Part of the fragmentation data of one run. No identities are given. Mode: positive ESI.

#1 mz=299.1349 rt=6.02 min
**major [above 20% of base peak]** 105.034, 177.090
**minor [below 20%]** 106.041, 121.099, 123.043, 123.122, 149.138, 151.148, 159.133, 178.093, 179.089, 184.204, 221.035, 226.017, 239.237, 244.052, 257.244, 258.252, 262.956, 275.256, 281.250, 284.179

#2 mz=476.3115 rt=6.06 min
**major [above 20% of base peak]** 191.106
**minor [below 20%]** 107.050, 107.088, 117.070, 133.065, 135.079, 138.034, 155.086, 161.095, 173.093, 174.101, 176.975, 177.089, 186.090, 192.108, 193.113, 209.117, 235.134, 238.128, 240.993, 251.097, 253.144, 267.126, 293.159, 298.059, 305.161, 308.976, 309.204, 310.207, 323.165, 324.159, 326.093, 342.990, 387.142, 411.855, 459.266

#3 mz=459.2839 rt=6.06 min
**major [above 20% of base peak]** 135.080, 191.106
**minor [below 20%]** 105.031, 107.049, 123.164, 146.073, 147.082, 159.081, 161.098, 173.098, 175.110, 192.108, 235.136, 253.147, 254.146, 254.216, 268.137, 293.147, 305.150, 309.196, 310.217, 311.157, 322.113, 323.165, 324.154, 328.045, 328.107, 397.807, 400.068, 418.083, 423.279, 438.091

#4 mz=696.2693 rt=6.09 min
**major [above 20% of base peak]** 101.060, 105.032, 106.033, 111.043, 123.046, 129.020, 177.092, 197.008, 217.028, 229.046, 257.068, 275.076, 347.145, 362.078, 378.198, 379.111, 439.162, 649.228, 651.230, 694.223
**minor [below 20%]** 105.054, 113.099, 115.957, 179.009, 201.111, 203.004, 218.995, 221.047, 241.067, 245.047, 294.087, 315.139, 361.096, 369.126, 377.066, 650.281

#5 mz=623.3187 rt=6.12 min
**major [above 20% of base peak]** 148.083, 258.855, 307.823, 321.110, 326.121, 328.957, 369.139, 423.209, 513.516, 518.832, 578.111, 603.326, 619.297, 620.303, 620.422, 621.290, 621.362

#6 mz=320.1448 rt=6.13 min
**major [above 20% of base peak]** 112.049, 129.049, 147.045, 166.041, 233.867, 245.016, 257.068, 262.138, 275.043, 275.077, 293.886, 306.033, 317.129, 318.139

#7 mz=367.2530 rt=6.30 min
**major [above 20% of base peak]** 91.054, 257.855, 262.905, 325.099, 343.952, 365.136

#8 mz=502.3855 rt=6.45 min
**major [above 20% of base peak]** 359.203, 485.347, 486.350
**minor [below 20%]** 93.068, 103.959, 133.084, 146.111, 165.088, 177.114, 195.120, 211.129, 217.875, 221.140, 273.213, 297.163, 314.892, 332.025, 335.255, 345.742, 360.208, 379.279, 407.332, 415.048, 451.187, 481.472, 487.356

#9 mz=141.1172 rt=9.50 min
**major [above 20% of base peak]** 87.051, 112.086, 113.091, 115.965, 116.971, 139.115

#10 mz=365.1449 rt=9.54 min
**major [above 20% of base peak]** 111.116, 129.989, 130.970, 133.085, 158.962, 214.963, 221.154, 226.912, 320.873, 363.238

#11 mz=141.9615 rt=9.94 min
**major [above 20% of base peak]** 97.968, 98.071, 101.948, 108.960, 112.086, 113.964, 116.972, 126.970
**minor [below 20%]** 95.946, 98.974, 100.931, 100.960, 102.011, 105.038, 109.959, 111.952, 113.082, 115.967, 118.029, 118.944, 118.970, 124.956, 131.945, 131.975, 133.972, 135.953, 136.953, 139.984

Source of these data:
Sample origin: Homo sapiens
MS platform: maXis
Run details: material: skin swab
Title: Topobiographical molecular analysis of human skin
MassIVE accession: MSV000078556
